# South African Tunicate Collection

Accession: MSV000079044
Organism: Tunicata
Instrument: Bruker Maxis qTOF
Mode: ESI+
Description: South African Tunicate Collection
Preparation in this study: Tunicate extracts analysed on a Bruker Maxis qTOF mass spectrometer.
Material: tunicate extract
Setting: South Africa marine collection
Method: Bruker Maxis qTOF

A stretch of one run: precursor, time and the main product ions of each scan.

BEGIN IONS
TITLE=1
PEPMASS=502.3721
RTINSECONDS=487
133.088 10
162.997 6
184.078 8
187.035 20
198.089 8
209.190 31
228.049 11
229.055 100
230.060 14
231.054 9
247.205 6
291.233 9
293.173 49
294.176 14
295.180 7
295.226 9
359.206 23
446.236 7
485.345 33
486.351 16
487.346 7
502.371 17
END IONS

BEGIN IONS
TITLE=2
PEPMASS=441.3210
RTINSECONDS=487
132.037 2
155.816 2
162.072 2
165.089 4
166.095 2
209.192 4
229.053 2
229.179 3
231.172 100
232.175 22
233.150 2
233.182 4
235.168 3
235.203 4
237.191 4
249.182 9
250.187 5
267.180 2
315.181 17
316.188 3
439.238 2
441.319 2
END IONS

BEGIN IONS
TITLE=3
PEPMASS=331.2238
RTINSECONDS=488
115.073 27
183.115 19
189.100 27
206.117 17
209.195 21
240.271 65
241.133 26
279.224 26
289.165 18
289.212 41
293.173 28
307.730 24
308.885 27
313.210 18
315.238 21
327.198 38
329.158 30
329.235 19
331.226 100
END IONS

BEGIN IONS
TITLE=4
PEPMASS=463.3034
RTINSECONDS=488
127.036 2
142.062 1
155.069 1
156.079 2
160.024 1
184.073 10
186.085 3
199.093 2
209.191 1
215.088 1
228.048 1
229.055 7
230.057 2
243.123 1
324.272 4
325.276 2
337.162 2
377.192 5
378.196 1
460.326 3
461.331 2
463.303 100
END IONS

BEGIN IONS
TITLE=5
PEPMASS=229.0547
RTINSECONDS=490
102.092 100
105.072 46
116.106 39
147.079 52
168.922 45
185.090 34
191.140 40
193.201 47
197.104 50
199.112 42
209.192 43
225.171 57
229.052 48
END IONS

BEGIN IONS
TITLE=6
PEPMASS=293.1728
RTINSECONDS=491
99.043 6
107.049 3
133.101 8
135.083 3
137.098 4
149.097 5
161.097 4
162.104 3
168.139 5
205.128 3
209.191 3
221.114 4
221.190 4
235.168 4
238.216 5
239.129 5
241.149 3
262.246 5
277.253 4
279.191 4
291.231 18
293.172 100
END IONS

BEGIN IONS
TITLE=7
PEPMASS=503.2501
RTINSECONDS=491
121.100 5
134.090 4
187.032 23
188.042 4
198.091 5
228.046 11
229.055 100
230.057 16
231.057 8
232.148 4
233.082 6
279.224 6
293.173 43
294.179 7
319.158 4
359.207 6
381.188 5
422.345 4
457.265 4
485.348 16
501.287 9
503.250 35
END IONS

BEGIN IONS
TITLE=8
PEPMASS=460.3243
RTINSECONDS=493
141.066 7
148.826 6
160.023 9
180.074 7
184.075 33
186.078 6
187.033 11
192.860 7
229.054 55
230.058 12
246.115 6
253.151 8
262.114 7
315.184 15
321.323 6
324.272 87
325.273 23
326.277 10
337.160 16
431.232 7
457.358 8
460.321 100
END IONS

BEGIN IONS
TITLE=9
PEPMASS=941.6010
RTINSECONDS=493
161.025 8
184.075 65
185.074 8
187.034 8
229.054 100
230.057 19
231.051 8
313.171 5
460.414 4
526.281 5
530.484 3
531.474 5
531.506 8
563.902 5
713.558 6
714.553 4
715.534 6
941.604 24
END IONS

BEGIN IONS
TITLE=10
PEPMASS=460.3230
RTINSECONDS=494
62.066 5
102.933 5
125.001 6
156.073 8
166.061 4
184.075 19
185.076 8
187.031 10
199.164 5
223.203 17
228.053 8
229.054 44
230.057 11
235.204 7
242.169 5
315.181 12
324.273 94
325.275 36
326.272 11
337.164 6
348.226 5
460.324 100
END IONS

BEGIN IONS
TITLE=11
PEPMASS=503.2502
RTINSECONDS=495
65.015 6
149.004 8
160.023 12
184.073 12
187.033 15
188.038 5
209.188 7
223.202 9
228.046 11
229.055 100
230.059 13
231.056 11
245.185 8
279.226 11
306.964 6
308.962 9
341.314 6
359.205 7
427.260 8
485.349 16
501.303 8
503.247 17
END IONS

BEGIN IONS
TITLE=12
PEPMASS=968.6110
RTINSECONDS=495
92.083 2
155.087 2
160.025 5
161.023 1
184.075 17
187.071 2
229.055 100
230.059 14
231.046 6
232.055 2
355.316 2
371.232 2
382.327 2
471.290 2
542.491 3
560.513 2
569.280 2
692.848 2
806.593 2
950.610 1
966.627 2
968.609 18
END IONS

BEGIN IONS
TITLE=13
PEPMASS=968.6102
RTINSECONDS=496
63.029 1
156.881 1
160.023 3
184.075 12
185.083 1
187.032 2
228.048 2
228.193 1
229.055 100
230.058 11
231.053 3
382.339 1
617.537 1
743.575 1
966.590 2
968.611 22
END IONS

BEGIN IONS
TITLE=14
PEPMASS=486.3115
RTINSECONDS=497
143.059 4
159.115 4
160.022 3
173.131 3
184.074 55
185.073 10
187.031 6
188.036 3
202.046 3
228.050 3
229.055 100
230.057 26
231.055 7
245.187 5
261.113 7
263.196 3
264.226 4
265.219 3
267.194 4
342.313 3
395.280 3
403.783 4
END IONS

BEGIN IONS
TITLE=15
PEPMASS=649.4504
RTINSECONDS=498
184.071 21
222.093 8
229.058 32
230.055 12
256.121 8
283.739 8
331.141 10
334.161 8
337.110 32
338.107 7
349.176 11
349.215 10
354.234 8
355.232 8
369.243 6
413.256 10
490.272 14
491.280 8
631.428 7
646.321 7
647.418 7
649.449 100
END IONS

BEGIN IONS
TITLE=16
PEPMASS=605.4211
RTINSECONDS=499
157.100 8
184.073 9
212.093 11
223.201 9
229.054 14
321.237 9
323.261 8
331.132 8
332.144 12
337.104 18
338.112 13
349.177 14
360.148 9
371.197 9
446.327 16
447.321 17
543.355 12
544.352 9
569.367 12
602.354 41
603.353 37
605.421 100
END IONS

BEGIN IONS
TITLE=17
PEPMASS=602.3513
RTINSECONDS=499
143.064 13
145.075 28
146.080 15
198.091 15
224.101 12
227.090 20
229.052 25
303.193 13
315.125 17
317.254 14
321.242 19
331.139 22
332.149 13
333.165 22
337.107 18
361.153 13
381.199 13
544.362 15
569.372 19
570.376 12
600.345 15
602.353 100
END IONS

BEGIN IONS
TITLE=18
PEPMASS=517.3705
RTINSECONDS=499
184.073 29
223.205 10
228.051 11
229.056 10
231.168 10
252.226 9
263.191 11
270.278 10
292.264 10
293.246 21
294.185 10
294.282 9
297.240 9
299.201 8
306.968 13
308.819 8
308.965 26
310.279 9
329.166 9
333.165 8
379.320 12
517.371 100
END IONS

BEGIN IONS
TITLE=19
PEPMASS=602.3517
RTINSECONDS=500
160.027 10
184.071 14
194.136 9
229.056 12
297.238 10
309.277 10
330.135 16
331.141 18
332.148 27
334.165 14
349.182 9
360.152 11
379.287 9
382.254 10
433.318 12
446.327 23
477.285 10
533.346 9
569.371 10
600.310 10
600.471 16
602.351 100
END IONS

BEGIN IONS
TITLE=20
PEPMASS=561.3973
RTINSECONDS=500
197.120 7
223.209 6
260.192 8
271.119 6
287.207 4
294.284 9
297.245 5
309.284 5
311.249 12
317.236 9
334.155 5
337.105 25
337.175 5
338.107 11
338.262 6
355.222 5
385.166 6
391.728 6
429.346 4
544.422 6
559.360 5
561.397 100
END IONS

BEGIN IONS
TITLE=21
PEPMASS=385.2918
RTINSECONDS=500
123.113 7
153.055 7
173.130 5
176.103 7
181.042 6
193.018 7
207.059 5
301.145 5
338.298 6
372.295 7
376.245 7
383.217 8
383.255 13
385.294 100
END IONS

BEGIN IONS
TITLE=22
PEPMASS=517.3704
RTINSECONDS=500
123.865 5
184.074 20
185.077 5
193.178 5
199.094 5
223.208 11
224.211 7
245.190 7
277.212 7
292.262 10
293.148 6
293.173 12
293.247 24
294.254 9
295.224 6
297.239 49
298.245 10
306.967 13
408.286 5
442.220 6
487.334 7
517.371 100
END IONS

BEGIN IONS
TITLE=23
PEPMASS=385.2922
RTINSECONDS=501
98.976 6
109.064 5
167.116 6
181.049 4
198.053 4
223.205 4
224.215 4
251.208 4
270.280 6
274.182 5
280.107 4
282.133 5
289.334 6
347.255 4
355.755 5
357.229 4
369.159 4
372.774 5
373.223 5
383.156 4
383.191 3
385.293 100
END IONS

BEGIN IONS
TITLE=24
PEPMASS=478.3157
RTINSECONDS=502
124.997 7
184.073 61
185.076 7
189.029 4
196.072 5
223.206 14
224.212 7
229.054 100
230.057 20
231.050 8
239.198 10
245.186 9
253.160 5
253.215 5
255.174 6
257.119 5
257.190 10
257.222 4
261.181 5
270.277 5
475.343 5
478.320 12
END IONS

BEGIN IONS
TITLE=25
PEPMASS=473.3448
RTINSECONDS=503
124.999 12
143.059 4
151.077 3
160.021 6
184.074 67
185.078 8
187.033 3
223.207 2
228.049 6
229.055 100
230.056 15
231.053 6
239.198 2
245.187 9
249.186 5
250.212 4
251.198 5
253.217 4
338.287 10
339.290 3
370.273 3
473.344 59
END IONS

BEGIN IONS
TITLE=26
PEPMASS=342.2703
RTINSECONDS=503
138.059 20
157.076 13
163.078 32
164.075 12
179.141 26
223.206 20
224.222 19
229.048 14
245.118 18
301.143 13
303.228 18
319.193 20
340.291 14
342.270 100
END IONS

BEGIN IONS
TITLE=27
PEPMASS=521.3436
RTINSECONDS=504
184.072 11
214.122 6
223.208 12
224.202 6
239.201 12
245.186 7
246.046 5
291.248 8
297.239 100
298.241 23
299.165 5
301.140 19
301.179 8
301.209 7
306.964 5
313.167 7
388.273 11
421.323 6
518.369 8
519.293 6
519.363 5
521.345 83
END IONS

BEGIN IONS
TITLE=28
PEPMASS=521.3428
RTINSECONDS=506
171.060 5
183.035 4
184.074 13
215.121 4
223.208 5
228.049 6
229.055 13
239.196 5
245.196 6
297.240 100
298.241 24
299.167 6
301.143 4
306.965 9
308.961 6
309.266 5
316.169 4
366.290 4
388.261 8
426.277 5
443.744 4
521.344 72
END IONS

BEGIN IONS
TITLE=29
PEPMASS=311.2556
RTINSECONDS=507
123.109 7
151.152 6
153.053 17
191.105 10
209.117 19
221.223 6
237.109 33
239.107 5
255.122 12
268.223 6
269.286 6
271.168 9
279.161 6
287.135 6
291.228 7
291.270 5
293.286 6
308.268 6
309.124 5
309.239 16
309.275 17
311.256 100
END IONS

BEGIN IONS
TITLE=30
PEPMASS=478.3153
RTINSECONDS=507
125.000 2
184.042 2
184.074 66
185.076 5
186.075 3
212.029 2
223.205 2
228.042 3
229.055 100
230.057 21
231.051 6
239.199 4
240.204 3
246.189 2
253.215 2
298.244 2
449.321 2
461.329 3
475.345 5
476.298 2
476.347 5
478.317 4
END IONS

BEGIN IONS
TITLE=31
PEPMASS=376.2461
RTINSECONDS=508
169.073 6
205.156 5
225.058 6
233.153 5
247.167 4
265.144 5
315.197 5
316.229 8
347.186 5
351.197 6
356.265 6
359.291 5
360.293 4
374.228 7
374.268 7
374.317 8
374.360 4
376.246 100
END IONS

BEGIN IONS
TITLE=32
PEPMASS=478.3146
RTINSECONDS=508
95.082 2
124.999 3
160.021 3
183.138 8
184.073 71
185.078 5
186.079 2
187.034 4
223.206 3
228.046 4
229.055 100
230.057 10
231.056 6
239.201 27
240.204 4
245.189 4
253.211 3
297.237 2
339.289 3
449.318 3
475.337 4
476.341 3
END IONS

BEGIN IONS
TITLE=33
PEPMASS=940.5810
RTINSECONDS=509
184.074 34
228.048 4
229.055 100
230.057 14
231.048 7
464.293 4
712.519 3
713.556 6
714.549 5
716.582 4
938.598 6
940.587 26
END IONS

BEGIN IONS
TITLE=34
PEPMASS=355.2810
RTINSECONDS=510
104.066 7
113.077 7
136.110 5
177.127 7
182.120 11
184.073 10
200.129 9
221.125 11
221.989 11
229.055 5
281.253 5
295.278 17
313.289 18
314.298 13
319.293 7
331.300 22
332.305 7
338.346 10
353.164 5
353.212 6
353.249 7
355.281 100
END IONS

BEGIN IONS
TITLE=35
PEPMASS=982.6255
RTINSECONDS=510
160.026 6
184.073 14
185.074 2
187.031 4
202.045 6
223.191 3
229.055 100
229.123 3
230.057 17
231.049 6
257.224 2
736.577 2
980.619 2
982.623 23
END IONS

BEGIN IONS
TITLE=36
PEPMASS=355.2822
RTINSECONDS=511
103.020 8
113.083 10
155.106 7
183.100 6
211.177 7
228.219 9
235.164 9
255.138 9
267.204 7
291.068 8
295.190 8
295.283 13
313.291 6
325.219 14
331.234 5
331.296 24
332.295 8
335.259 7
338.347 13
353.198 6
353.258 5
355.281 100
END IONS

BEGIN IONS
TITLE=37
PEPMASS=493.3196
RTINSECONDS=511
125.001 6
125.134 4
143.061 3
143.110 3
153.053 3
160.020 10
184.075 45
185.078 6
187.034 4
229.055 100
230.056 14
231.049 8
245.192 4
257.201 4
261.182 5
267.213 3
269.191 5
271.165 3
271.205 5
273.089 5
311.255 4
491.289 4
END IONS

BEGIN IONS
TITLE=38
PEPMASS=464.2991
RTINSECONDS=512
129.071 6
145.048 5
184.073 68
185.080 9
186.080 6
209.196 5
223.172 4
223.200 8
224.210 4
229.055 100
230.056 18
231.051 6
231.168 5
232.059 5
239.203 8
240.205 4
241.199 7
245.190 34
246.199 5
253.211 8
275.168 7
462.290 6
END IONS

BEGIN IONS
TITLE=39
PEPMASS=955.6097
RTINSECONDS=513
113.913 3
160.021 4
183.062 3
184.073 27
185.075 3
187.030 2
205.923 3
229.055 100
230.058 17
231.053 4
232.053 4
260.239 2
274.257 3
389.263 3
545.522 3
709.541 4
727.578 4
728.579 3
729.553 2
775.529 3
792.542 3
955.610 20
END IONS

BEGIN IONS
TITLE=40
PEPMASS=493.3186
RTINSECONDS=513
105.111 3
137.134 3
160.020 5
184.074 55
185.082 4
204.039 4
209.187 4
221.160 3
229.054 100
230.058 21
231.049 14
239.205 4
265.207 4
268.306 3
274.241 3
283.219 3
333.164 3
355.329 4
396.349 4
401.779 4
491.295 3
493.325 4
END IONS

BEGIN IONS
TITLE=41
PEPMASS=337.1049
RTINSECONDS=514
195.204 6
293.171 4
299.188 4
310.193 6
319.309 5
320.286 7
321.179 7
321.273 8
335.189 5
335.252 8
335.301 6
337.104 100
END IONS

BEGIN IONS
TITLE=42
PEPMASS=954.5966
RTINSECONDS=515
143.063 2
160.022 4
184.074 24
185.081 5
186.079 2
187.033 3
202.042 2
228.051 4
229.055 100
230.060 18
231.050 9
337.093 2
461.342 2
544.505 3
708.536 2
726.551 3
727.577 7
729.548 3
936.582 3
952.623 4
954.600 20
END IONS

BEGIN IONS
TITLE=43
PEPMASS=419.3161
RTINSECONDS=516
168.030 9
172.102 7
173.128 9
177.109 5
197.156 9
211.129 8
222.092 6
223.097 15
224.113 12
229.056 21
301.205 12
302.219 6
308.193 8
391.287 8
395.174 5
399.248 6
399.281 6
403.241 6
415.263 7
419.316 100
END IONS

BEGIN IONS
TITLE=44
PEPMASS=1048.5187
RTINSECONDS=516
184.072 15
228.048 10
229.055 10
257.227 6
275.234 9
306.965 57
307.964 14
308.964 100
309.964 12
310.958 11
328.293 7
542.493 9
560.517 11
722.543 7
723.546 5
740.562 12
741.589 5
1046.533 24
1046.621 5
1048.523 23
END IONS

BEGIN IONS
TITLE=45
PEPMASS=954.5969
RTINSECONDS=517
69.930 3
145.108 3
160.024 5
184.073 25
185.081 4
186.080 3
214.052 2
228.893 3
229.056 100
230.058 15
231.051 6
243.235 3
344.987 2
544.525 3
727.564 5
729.557 4
730.561 4
792.555 4
936.583 3
951.508 3
952.613 2
954.595 22
END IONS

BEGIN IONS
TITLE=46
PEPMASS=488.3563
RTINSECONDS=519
89.993 6
143.060 10
184.074 57
185.079 10
187.029 10
193.092 5
229.055 100
230.058 21
231.053 9
257.230 6
265.185 8
267.193 12
275.241 6
279.231 8
334.185 5
352.305 11
353.306 11
373.227 6
413.211 6
485.298 10
486.421 6
488.356 29
END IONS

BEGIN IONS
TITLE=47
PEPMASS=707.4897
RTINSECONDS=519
176.119 8
184.074 33
185.074 6
213.073 8
229.056 11
308.966 6
311.268 8
333.170 9
338.110 7
341.261 8
363.035 8
388.247 7
392.145 8
399.219 6
419.206 6
419.304 7
421.232 7
540.230 8
604.343 9
675.299 9
705.489 8
707.492 100
END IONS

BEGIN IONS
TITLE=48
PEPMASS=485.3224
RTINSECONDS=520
160.022 4
184.074 73
185.076 11
187.033 7
202.048 6
228.051 7
229.054 100
230.057 20
231.050 7
231.748 4
245.193 8
264.191 4
264.240 5
267.184 5
267.236 9
277.219 4
279.231 7
293.087 4
352.305 14
451.371 4
482.348 4
485.324 5
END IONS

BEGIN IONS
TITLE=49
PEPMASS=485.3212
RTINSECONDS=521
125.000 7
160.026 7
170.070 6
184.073 75
185.070 7
195.137 5
202.037 6
214.091 4
228.045 9
229.054 100
230.056 19
231.051 15
245.192 6
261.177 4
321.257 5
322.128 5
352.303 12
377.156 5
395.276 7
405.798 5
470.344 5
483.320 9
END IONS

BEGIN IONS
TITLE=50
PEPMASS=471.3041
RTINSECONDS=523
77.989 7
125.002 16
150.091 6
184.073 84
185.077 13
187.034 11
211.069 7
229.055 100
230.053 22
231.053 18
237.222 13
249.178 6
250.110 5
259.198 8
264.130 5
287.139 8
298.192 8
302.216 7
338.286 13
468.330 7
469.270 6
471.300 15
END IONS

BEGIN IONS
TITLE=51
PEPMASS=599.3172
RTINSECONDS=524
177.110 9
184.074 12
214.061 12
214.085 7
228.102 22
237.227 7
295.195 8
302.240 7
311.255 100
312.260 32
313.091 18
333.163 9
337.105 13
338.266 8
341.179 10
347.243 8
357.144 7
435.348 8
476.259 9
482.792 8
597.460 9
599.319 24
END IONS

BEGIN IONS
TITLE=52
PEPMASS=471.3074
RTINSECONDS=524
142.056 6
160.025 10
174.128 5
184.074 96
185.073 12
187.034 5
229.055 100
230.053 27
231.053 6
237.222 16
238.150 7
259.209 5
263.201 8
318.086 6
331.263 5
338.287 12
348.232 5
375.270 7
437.316 7
459.717 6
469.338 9
471.311 13
END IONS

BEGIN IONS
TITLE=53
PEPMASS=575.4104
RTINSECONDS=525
230.035 7
289.148 9
289.277 9
291.119 7
291.224 5
293.245 11
297.240 4
298.238 6
305.245 6
311.255 36
312.256 20
315.191 7
328.295 9
333.152 8
337.109 9
338.111 9
353.201 7
419.913 7
487.879 6
572.356 6
573.284 4
575.412 100
END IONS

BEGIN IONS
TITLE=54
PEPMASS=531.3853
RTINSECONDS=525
171.096 5
184.070 20
229.056 6
230.058 5
231.175 5
263.187 7
278.253 8
291.038 6
293.200 5
293.249 9
297.250 5
306.965 11
307.263 6
308.962 9
309.205 5
311.207 6
311.255 67
312.258 13
341.184 5
361.262 6
529.443 5
531.386 100
END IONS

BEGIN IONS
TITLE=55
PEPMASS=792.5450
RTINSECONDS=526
184.074 53
187.030 14
203.169 10
229.054 100
230.056 14
231.048 7
295.322 9
413.118 9
502.316 8
503.320 6
605.552 8
605.606 10
775.603 6
790.445 6
END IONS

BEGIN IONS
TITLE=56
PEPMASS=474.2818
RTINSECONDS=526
81.000 8
125.002 11
153.134 9
167.067 8
184.074 91
185.079 13
185.194 8
194.114 9
202.040 11
228.044 9
229.055 100
230.057 20
231.048 17
237.222 25
239.229 12
245.190 10
256.263 8
331.664 9
338.283 11
387.759 8
471.297 10
474.283 17
END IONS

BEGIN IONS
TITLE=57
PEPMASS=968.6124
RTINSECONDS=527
98.889 4
104.107 3
184.073 20
187.033 8
205.900 5
229.055 100
230.053 13
231.054 5
374.244 3
478.314 4
558.534 3
576.257 6
651.845 5
743.567 4
744.570 3
852.360 5
966.503 4
968.605 24
END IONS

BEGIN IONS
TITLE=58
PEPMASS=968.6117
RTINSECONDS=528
184.073 31
185.079 3
187.031 9
199.098 4
228.052 7
229.055 100
230.056 10
231.059 8
275.247 4
382.311 4
722.551 6
740.555 5
741.602 3
743.561 4
788.560 4
950.583 4
951.593 4
968.617 25
END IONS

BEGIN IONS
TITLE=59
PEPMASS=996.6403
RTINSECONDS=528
104.104 6
184.074 4
228.051 4
229.055 100
230.057 13
231.045 3
334.197 5
533.962 5
996.637 19
END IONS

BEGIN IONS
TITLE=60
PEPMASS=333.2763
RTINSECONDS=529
119.089 5
125.136 6
136.086 5
145.106 5
149.057 6
151.097 4
167.034 5
203.065 5
261.184 5
275.163 4
283.240 7
290.244 5
313.738 6
323.257 5
331.228 5
331.263 7
333.275 100
END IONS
